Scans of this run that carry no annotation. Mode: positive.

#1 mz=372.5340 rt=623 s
m/z       I(rel)
116.144   733
249.168   44
265.288   53
267.112   31
268.225   30
282.308   312
283.229   653
284.222   135
300.248   999
301.217   123
302.199   27
324.084   27
336.338   86
353.135   41
354.314   326
355.023   263
356.057   121
356.938   38

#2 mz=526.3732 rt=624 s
m/z       I(rel)
458.034   21
499.001   20
508.049   999
509.041   393
510.047   94
511.007   135
511.980   77

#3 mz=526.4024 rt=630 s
m/z       I(rel)
480.080   33
481.052   231
482.077   86
483.077   25
494.020   23
499.065   23
508.075   999
509.024   326
510.061   67
511.032   258
511.990   58
524.030   52

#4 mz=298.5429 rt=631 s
m/z       I(rel)
135.101   74
151.141   78
161.125   43
167.991   69
170.084   55
180.018   213
181.085   57
199.889   86
237.148   41
244.184   100
245.279   134
257.116   45
261.146   55
262.285   59
263.134   167
279.236   729
280.138   999
281.140   88

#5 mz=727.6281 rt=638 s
m/z       I(rel)
243.012   75
271.118   170
315.157   75
375.180   137
435.224   139
436.220   115
463.212   315
464.238   204
479.141   92
507.141   95
601.239   295
641.241   999
642.274   428
643.259   148
655.299   113
656.439   75
708.319   108
710.043   73

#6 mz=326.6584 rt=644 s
m/z       I(rel)
184.222   38
186.235   999

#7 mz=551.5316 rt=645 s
m/z       I(rel)
185.155   98
199.112   176
200.022   62
215.060   127
227.045   57
243.054   157
271.117   195
287.068   567
303.116   100
305.011   60
331.114   158
425.181   999
426.168   209
465.228   821
466.197   203
467.130   64
479.231   60
533.205   94

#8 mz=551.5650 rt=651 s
m/z       I(rel)
155.084   49
199.075   132
215.064   80
227.140   58
243.025   66
271.181   123
273.141   99
287.117   314
299.177   105
303.100   92
331.114   114
393.148   64
425.190   999
426.150   166
465.183   578
466.211   103
533.251   83
534.194   70

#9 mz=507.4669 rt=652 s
m/z       I(rel)
155.063   99
171.067   57
243.091   193
254.215   62
259.071   64
287.113   121
299.130   79
349.133   138
350.034   35
375.296   926
381.141   999
382.122   152
383.197   39
421.167   321
422.226   104
465.054   39
477.207   105
491.197   90

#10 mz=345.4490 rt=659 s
m/z       I(rel)
147.103   56
189.195   135
191.171   207
201.165   64
205.150   60
225.128   82
235.120   67
237.208   126
253.180   66
267.143   161
277.169   147
289.130   57
295.158   799
296.162   132
313.142   506
314.185   119
327.197   999
328.186   220

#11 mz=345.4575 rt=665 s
m/z       I(rel)
187.184   128
189.120   166
191.186   208
203.173   102
235.109   153
237.161   91
239.128   73
253.138   95
267.151   98
277.155   185
285.171   108
295.170   964
296.182   215
309.132   73
313.180   738
314.224   121
327.183   999
328.180   255

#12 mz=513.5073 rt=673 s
m/z       I(rel)
321.021   72
327.203   64
451.196   85
453.029   154
454.147   61
467.040   407
468.020   154
469.094   212
470.019   107
471.053   333
472.048   76
485.035   999
486.045   281
487.027   78
495.040   502
496.037   221
496.996   75
498.017   155

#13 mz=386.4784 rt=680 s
m/z       I(rel)
149.168   298
161.080   130
163.133   134
175.048   107
177.075   150
181.038   220
247.116   139
283.150   154
285.225   137
299.235   287
309.262   118
323.244   408
325.286   202
341.241   670
351.150   243
359.230   491
367.173   138
369.236   999

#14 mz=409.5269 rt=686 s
m/z       I(rel)
185.128   87
195.098   76
213.091   372
227.139   111
249.158   88
251.162   131
263.168   127
265.165   126
267.135   999
268.164   218
295.161   207
307.152   89
309.184   439
310.179   74
321.157   388
322.209   86
391.256   294
392.256   108

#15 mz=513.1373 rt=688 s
m/z       I(rel)
321.032   84
331.003   52
378.369   55
435.048   86
451.083   116
453.019   70
463.043   56
467.067   505
468.028   181
469.065   370
470.041   151
471.059   295
472.127   117
485.030   999
486.054   350
495.066   612
496.081   180
497.974   175

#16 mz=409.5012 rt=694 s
m/z       I(rel)
162.088   160
190.051   340
211.110   132
213.161   368
249.126   147
263.172   139
265.160   178
267.141   999
268.175   268
283.154   353
293.197   130
295.235   186
307.143   140
309.161   615
321.182   385
390.256   739
391.250   985
392.253   321

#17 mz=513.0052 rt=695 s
m/z       I(rel)
321.078   141
331.115   78
451.095   147
453.049   148
467.052   673
468.090   287
469.102   382
470.054   140
471.059   423
472.024   89
480.014   98
485.052   999
486.062   363
495.036   940
496.030   305
498.001   234
498.998   76
510.993   322

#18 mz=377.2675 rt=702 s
m/z       I(rel)
145.112   155
195.097   529
197.106   222
209.135   146
211.150   131
223.191   133
225.152   160
237.073   143
249.124   623
250.176   478
251.127   999
252.096   135
253.126   279
279.216   139
293.242   521
307.213   439
348.302   129
359.190   182

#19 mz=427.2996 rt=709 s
m/z       I(rel)
265.138   145
269.056   149
285.070   240
301.181   175
337.200   195
380.142   172
384.146   216
389.197   232
391.241   187
393.248   319
404.931   153
407.147   180
407.345   233
407.957   254
408.307   170
409.298   999
410.022   249
410.362   309

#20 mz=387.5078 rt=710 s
m/z       I(rel)
123.124   50
125.154   53
131.065   338
137.140   57
139.093   51
151.100   70
220.182   142
221.223   72
239.194   362
240.205   86
247.102   172
281.867   54
282.086   165
313.225   159
350.357   136
368.364   999
369.329   448
370.063   58

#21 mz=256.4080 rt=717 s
m/z       I(rel)
102.136   999
116.120   371
135.099   62
137.057   55
149.091   105
153.121   89
158.133   321
163.139   141
181.137   57
186.195   301
199.147   53
200.213   102
214.159   60
219.070   138
220.251   84
233.886   121
237.140   163
238.269   77

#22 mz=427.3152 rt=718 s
m/z       I(rel)
215.092   68
267.217   75
283.183   81
285.152   68
297.179   59
301.149   102
327.088   72
339.146   195
365.193   74
380.130   123
381.236   81
389.219   93
390.229   103
391.279   129
407.266   445
408.180   297
409.291   999
410.274   178

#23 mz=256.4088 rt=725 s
m/z       I(rel)
101.888   233
124.992   178
138.053   207
158.151   472
171.183   214
172.190   381
186.054   458
187.208   220
192.942   166
200.063   211
214.160   183
220.274   185
227.132   296
233.813   416
237.148   999
238.143   268
239.179   320
245.048   356

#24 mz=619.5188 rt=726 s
m/z       I(rel)
601.227   999
602.194   439
603.238   133

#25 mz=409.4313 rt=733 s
m/z       I(rel)
123.131   65
173.148   93
174.994   63
211.121   746
212.109   120
213.132   79
215.070   102
241.135   80
245.046   62
251.162   76
267.106   74
269.168   999
270.194   210
284.131   87
285.150   135
321.111   72
391.218   320
392.293   108

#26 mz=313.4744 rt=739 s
m/z       I(rel)
122.148   104
125.110   166
129.053   84
131.142   98
135.038   76
136.828   96
137.124   227
149.180   76
151.115   121
165.122   410
187.115   88
201.214   98
222.240   116
238.899   208
239.206   559
240.175   171
257.182   999
258.159   121

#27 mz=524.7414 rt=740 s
m/z       I(rel)
240.009   28
313.257   769
314.272   213
315.341   35
331.186   122
357.692   112
358.234   37
358.776   36
359.204   999
359.707   332
360.192   436
360.699   131
361.175   107
387.150   91
388.130   30
461.230   26
479.228   81
481.094   47

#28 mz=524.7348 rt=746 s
m/z       I(rel)
239.065   30
240.111   30
313.262   909
314.298   208
331.259   93
332.327   27
357.730   69
358.248   76
358.732   49
359.218   999
359.706   348
360.189   511
360.708   152
361.234   61
387.141   62
461.240   26
479.217   91
481.186   34

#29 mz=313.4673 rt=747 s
m/z       I(rel)
103.086   260
109.151   999
111.146   204
121.144   103
123.135   600
125.159   207
135.143   115
137.123   479
151.132   199
159.133   93
165.127   278
173.173   162
215.158   91
221.149   177
236.993   83
239.180   706
257.209   971
258.154   93

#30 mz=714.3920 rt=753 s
m/z       I(rel)
313.245   32
603.169   44
622.227   20
623.351   23
638.305   22
640.358   311
641.366   147
666.372   35
667.338   45
677.392   25
678.305   21
694.132   41
694.516   97
695.270   76
696.343   999
697.346   424
709.335   25
712.245   44

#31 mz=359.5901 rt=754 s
m/z       I(rel)
123.157   70
166.953   50
208.877   36
211.014   28
232.998   73
234.978   31
239.172   119
240.054   89
241.063   231
242.094   32
242.998   45
246.968   56
262.794   29
313.263   999
314.320   227
327.129   33
341.289   66
343.184   29

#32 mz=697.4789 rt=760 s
m/z       I(rel)
272.985   52
311.149   48
405.268   56
407.339   93
419.203   122
563.232   111
599.518   56
635.293   54
657.002   50
660.232   54
661.179   49
662.369   52
664.301   51
677.290   221
678.161   131
679.213   295
680.378   93
695.284   999

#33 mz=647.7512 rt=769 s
m/z       I(rel)
235.057   71
273.079   39
291.095   103
292.123   29
329.154   83
347.168   131
348.181   34
385.201   309
386.215   57
403.230   26
423.211   36
441.278   999
442.266   262
535.298   55
536.235   34
591.297   380
592.295   159
593.382   27

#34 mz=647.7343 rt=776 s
m/z       I(rel)
235.030   84
236.068   34
273.038   35
291.078   125
329.170   96
347.102   112
385.212   342
386.206   80
403.233   45
423.111   34
441.216   999
442.202   268
443.236   53
535.245   48
591.291   464
592.300   218
593.382   35
628.280   45

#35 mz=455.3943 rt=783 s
m/z       I(rel)
313.357   359
315.209   262
318.897   258
365.222   388
389.210   375
395.429   263
399.047   384
412.954   999
413.202   861
414.149   388
415.078   887
434.431   315
437.028   330
437.518   261
451.964   392
452.308   336
453.081   272
453.520   459

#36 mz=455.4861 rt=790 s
m/z       I(rel)
199.090   292
227.122   320
313.357   504
335.123   278
341.093   332
369.145   244
387.173   356
388.196   213
393.239   247
405.240   434
412.969   246
413.214   279
414.280   241
415.196   999
423.251   213
435.183   250
437.264   605
453.527   954

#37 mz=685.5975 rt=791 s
m/z       I(rel)
291.134   165
369.204   126
515.315   132
639.094   126
639.514   156
649.313   494
659.438   306
661.892   147
664.242   172
665.322   582
666.416   300
667.385   624
668.554   999
669.382   309
681.507   611
682.317   157
682.546   324
683.358   997

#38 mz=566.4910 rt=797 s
m/z       I(rel)
254.082   32
385.836   21
386.320   80
386.851   41
387.257   999
387.712   444
388.177   437
388.686   131
389.204   30

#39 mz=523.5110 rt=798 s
m/z       I(rel)
365.284   197
381.278   35
403.299   183
404.284   21
463.286   999
464.267   368
465.209   47
483.021   20

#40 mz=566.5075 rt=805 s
m/z       I(rel)
254.096   24
267.248   30
341.319   718
342.295   200
359.428   57
360.356   25
385.837   89
386.321   28
386.781   25
387.264   999
387.731   437
388.218   443
388.743   147
389.238   71
415.194   36
489.188   23
507.219   79
509.213   43

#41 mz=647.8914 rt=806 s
m/z       I(rel)
235.072   65
273.066   38
291.081   90
311.169   26
329.170   105
347.120   135
348.168   22
385.206   293
386.222   58
423.207   42
441.262   999
442.252   311
443.247   57
479.207   30
535.295   56
591.307   423
592.316   181
614.757   22

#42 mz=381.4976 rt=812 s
m/z       I(rel)
338.334   999

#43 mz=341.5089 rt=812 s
m/z       I(rel)
107.022   109
121.003   220
137.155   329
141.168   157
151.042   240
167.084   220
186.147   89
201.144   86
215.229   148
229.111   65
247.209   98
249.179   140
267.255   423
285.239   999
286.125   108
286.349   116
321.742   166
329.088   96

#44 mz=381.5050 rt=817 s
m/z       I(rel)
135.140   315
176.950   824
182.991   268
193.022   436
209.003   259
229.176   287
235.241   283
254.195   426
275.243   316
280.084   280
288.031   383
305.054   252
321.334   404
344.255   359
353.242   280
354.022   342
360.430   517
361.342   999

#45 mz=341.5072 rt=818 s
m/z       I(rel)
103.136   223
107.054   130
109.140   947
135.094   191
137.055   203
151.153   188
155.161   122
165.119   147
179.074   122
186.186   198
198.913   129
215.149   166
248.098   125
249.187   128
267.303   150
285.244   999
286.265   184
328.880   149

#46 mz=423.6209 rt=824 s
m/z       I(rel)
185.196   53
195.155   70
213.118   248
223.144   50
225.217   39
227.179   101
263.203   58
265.138   99
267.147   999
268.153   176
293.200   47
303.178   67
307.166   140
308.158   63
321.161   348
322.237   91
391.273   312
392.227   104

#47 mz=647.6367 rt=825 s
m/z       I(rel)
235.009   49
273.117   40
291.110   118
329.147   104
347.135   105
367.208   31
385.210   296
386.184   101
423.156   20
441.229   999
442.247   314
443.206   24
535.303   49
536.249   32
591.300   440
592.384   177
593.230   25
645.422   33

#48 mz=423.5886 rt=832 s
m/z       I(rel)
195.080   95
196.189   69
213.147   175
223.154   58
227.117   77
237.100   72
263.176   136
265.049   78
267.151   999
268.162   219
303.206   59
307.180   126
308.129   59
321.171   287
322.103   61
390.329   69
391.273   342
392.289   86

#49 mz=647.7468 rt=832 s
m/z       I(rel)
235.077   68
273.054   38
291.077   92
329.150   145
330.123   37
347.176   174
367.156   32
385.193   323
386.171   87
423.193   39
441.262   999
442.264   294
443.241   55
479.248   28
535.292   47
591.303   481
592.283   204
593.303   29

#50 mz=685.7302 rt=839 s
m/z       I(rel)
405.195   504
451.198   546
515.291   680
576.283   296
628.241   328
640.337   355
641.093   309
649.265   431
665.187   613
665.663   296
666.255   679
667.378   999
668.307   305
671.094   623
671.401   336
671.559   409
683.163   420
683.475   880

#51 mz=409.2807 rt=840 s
m/z       I(rel)
162.098   215
187.088   63
190.070   559
195.141   72
257.136   89
263.145   54
267.112   81
283.130   999
285.159   266
289.064   214
323.145   92
325.252   64
349.219   106
368.329   57
375.313   225
376.266   82
390.191   93
391.320   258

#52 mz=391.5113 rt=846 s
m/z       I(rel)
113.118   43
149.036   999
150.032   77
166.992   191
173.077   42
209.075   40
247.150   53
260.711   106
261.001   53
263.080   128
265.059   48
267.126   254
279.056   333
281.155   84
303.204   58
321.173   87
373.226   66
375.212   42

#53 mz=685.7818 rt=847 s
m/z       I(rel)
259.149   187
403.225   187
451.158   197
515.406   324
623.358   216
642.324   191
649.314   266
665.232   277
666.537   285
667.168   243
667.448   175
668.766   240
671.380   290
674.306   193
680.562   201
682.701   227
683.443   999
683.885   249

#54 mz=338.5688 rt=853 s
m/z       I(rel)
107.125   80
109.146   53
111.086   72
121.129   53
123.134   59
135.092   94
149.197   115
153.097   63
163.171   54
177.159   97
205.189   54
219.229   54
254.194   85
282.245   62
303.258   999
304.302   121
321.277   889
322.243   244

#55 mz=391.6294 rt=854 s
m/z       I(rel)
149.032   580
167.054   155
227.176   175
235.123   390
249.105   304
263.145   369
265.136   132
267.166   278
268.120   133
275.163   999
276.157   235
279.047   301
293.127   333
307.084   170
321.219   211
333.257   542
347.263   140
373.272   196

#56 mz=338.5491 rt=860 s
m/z       I(rel)
121.139   56
123.123   64
125.147   49
135.144   66
149.174   112
163.118   60
177.117   69
191.229   74
205.153   72
212.146   47
226.257   54
240.197   85
247.212   62
268.224   54
303.295   979
304.306   220
321.299   999
322.324   160

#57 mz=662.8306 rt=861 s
m/z       I(rel)
321.236   107
336.110   252
405.306   285
437.174   95
445.222   84
449.191   101
450.009   96
489.317   290
490.356   186
495.194   122
549.277   567
550.218   377
551.208   495
552.312   227
607.314   999
608.275   255
643.386   82
660.423   423

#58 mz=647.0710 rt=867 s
m/z       I(rel)
400.147   30
419.172   42
441.231   77
463.242   98
464.310   53
465.297   32
491.325   31
513.297   40
519.201   65
520.218   38
527.368   39
559.221   40
591.203   31
600.455   106
601.364   58
603.253   29
630.549   36
645.329   999

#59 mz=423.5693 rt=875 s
m/z       I(rel)
155.128   328
171.058   39
201.104   52
249.054   49
259.119   263
265.119   139
266.110   77
267.093   124
281.231   145
298.109   111
307.211   62
321.205   182
349.257   54
373.280   40
391.246   999
392.260   319
393.299   66
407.435   49

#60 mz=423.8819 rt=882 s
m/z       I(rel)
133.165   187
155.059   259
195.092   290
217.173   158
229.091   184
259.182   177
265.118   337
281.208   241
284.148   178
291.234   179
303.110   158
323.178   160
365.154   211
379.226   220
391.338   861
392.252   364
405.286   457
407.287   999

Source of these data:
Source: Fungi
Mass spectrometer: amaZon X
Preparation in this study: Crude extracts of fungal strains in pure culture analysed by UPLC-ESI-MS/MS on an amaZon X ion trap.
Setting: root endosphere isolate
Method: UPLC-ESI-MS/MS, amaZon X
Material: crude extract of pure fungal culture
Dataset: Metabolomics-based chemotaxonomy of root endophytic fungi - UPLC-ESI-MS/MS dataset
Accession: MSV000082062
